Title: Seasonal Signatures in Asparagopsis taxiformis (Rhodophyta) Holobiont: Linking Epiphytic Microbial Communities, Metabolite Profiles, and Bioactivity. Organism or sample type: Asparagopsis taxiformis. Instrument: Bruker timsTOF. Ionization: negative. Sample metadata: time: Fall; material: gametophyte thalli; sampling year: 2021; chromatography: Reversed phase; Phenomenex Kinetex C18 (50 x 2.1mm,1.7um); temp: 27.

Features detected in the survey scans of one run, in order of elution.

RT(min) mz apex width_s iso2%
0.51 176.9838 4.5e3 10 -
0.51 148.9045 4.5e3 7 -
0.51 649.1529 4.3e3 7 -
0.51 122.9760 4.3e3 11 -
0.51 325.1018 4.2e3 9 -
0.51 494.9628 3.8e3 7 -
0.51 488.9220 3.7e3 7 -
0.51 559.0589 3.6e3 7 -
0.51 659.0878 3.5e3 7 -
0.54 172.8431 1.5e5 7 -
0.54 311.0519 8.2e4 9 33
0.54 170.8451 7.9e4 7 -
0.54 174.8411 7.5e4 7 -
0.54 218.8312 7.1e4 7 -
0.54 335.0964 6.9e4 12 -
0.54 417.0992 3.2e4 12 -
0.54 220.8294 3.0e4 7 -
0.54 262.8217 2.0e4 7 -
0.54 355.0013 2.0e4 9 -
0.54 356.9993 1.9e4 10 -
0.54 393.0549 1.9e4 10 -
0.54 119.0351 1.2e4 13 -
0.54 401.0736 1.2e4 9 -
0.54 310.8077 1.2e4 7 -
0.54 128.8934 1.1e4 7 -
0.54 623.1108 1.0e4 9 -
0.54 267.0736 1.0e4 7 -
0.54 426.9693 8.8e3 9 -
0.54 472.9167 8.4e3 9 -
0.54 145.0143 7.7e3 10 -
0.54 625.1080 7.5e3 7 -
0.54 459.0325 7.4e3 7 -
0.54 579.2414 7.1e3 7 -
0.54 495.0090 6.7e3 9 -
0.54 412.9602 6.6e3 9 -
0.54 669.0595 6.5e3 7 -
0.54 395.0523 6.5e3 10 -
0.54 287.1405 5.0e3 5 -
0.54 496.9599 4.9e3 9 -
0.54 439.0017 4.7e3 8 -
0.54 437.0043 4.5e3 9 -
0.54 667.0610 4.5e3 7 -
0.54 474.9125 4.5e3 7 -
0.54 540.9575 4.0e3 9 -
0.54 518.9898 3.8e3 9 -
0.54 519.0070 3.3e3 7 -
0.57 369.0106 1.4e4 9 -
0.57 414.9578 8.6e3 9 -
0.57 146.9735 5.4e3 6 -
0.57 410.9874 4.4e3 8 -
0.57 386.9432 3.5e3 7 -
0.60 439.0811 9.3e3 9 -
0.60 529.1754 6.4e3 11 -
0.60 181.0094 4.8e3 13 -
0.60 321.0805 4.6e3 9 -
0.60 246.9815 4.5e3 5 -
0.60 521.0847 4.4e3 8 -
0.60 611.1785 4.1e3 8 -
0.60 328.9845 3.5e3 6 -
0.62 275.0753 2.4e4 8 -
0.62 357.0783 8.9e3 7 -
0.62 297.0574 5.2e3 8 -
0.77 201.0258 4.3e4 34 -
0.81 159.0151 3.4e3 45 -
0.86 203.0235 6.7e3 33 -
1.65 217.0033 1.1e4 187 -
4.12 194.9060 5.8e3 294 -
4.29 420.1879 3.4e3 7 -
4.39 328.8801 5.3e3 192 -
4.48 222.9151 6.1e3 289 -
4.58 288.8873 3.5e3 185 -
4.66 394.8510 4.9e3 129 -
4.79 242.1763 5.5e3 9 -
4.98 236.0965 1.1e4 8 -
4.99 318.9476 4.6e3 10 -
5.05 181.1347 3.8e5 9 1
5.07 154.1237 5.6e3 9 -
5.19 329.2337 4.6e3 20 -
5.31 261.0599 4.6e3 29 -
5.31 221.0673 4.5e3 26 -
5.31 240.0790 4.1e3 32 -
5.31 301.0522 3.2e3 25 -
5.37 239.0778 2.4e4 32 -
5.43 418.1999 1.4e5 9 4
5.43 440.1817 8.2e3 9 -
5.43 480.1747 3.7e3 8 -
5.45 157.1235 1.2e4 9 -
5.49 293.1762 1.4e5 8 2
5.49 236.1056 4.5e4 7 -
5.49 221.1546 2.7e4 7 -
5.49 220.1472 1.1e4 8 -
5.49 315.1581 8.7e3 8 -
5.49 355.1504 3.8e3 6 -
5.49 461.1144 3.5e3 8 -
5.55 309.1711 1.2e4 13 -
5.57 277.1812 3.7e4 8 -
5.74 542.5786 9.9e3 16 -
5.76 540.5804 1.4e4 17 -
5.76 538.5828 1.1e4 16 -
5.76 536.5844 3.3e3 15 -
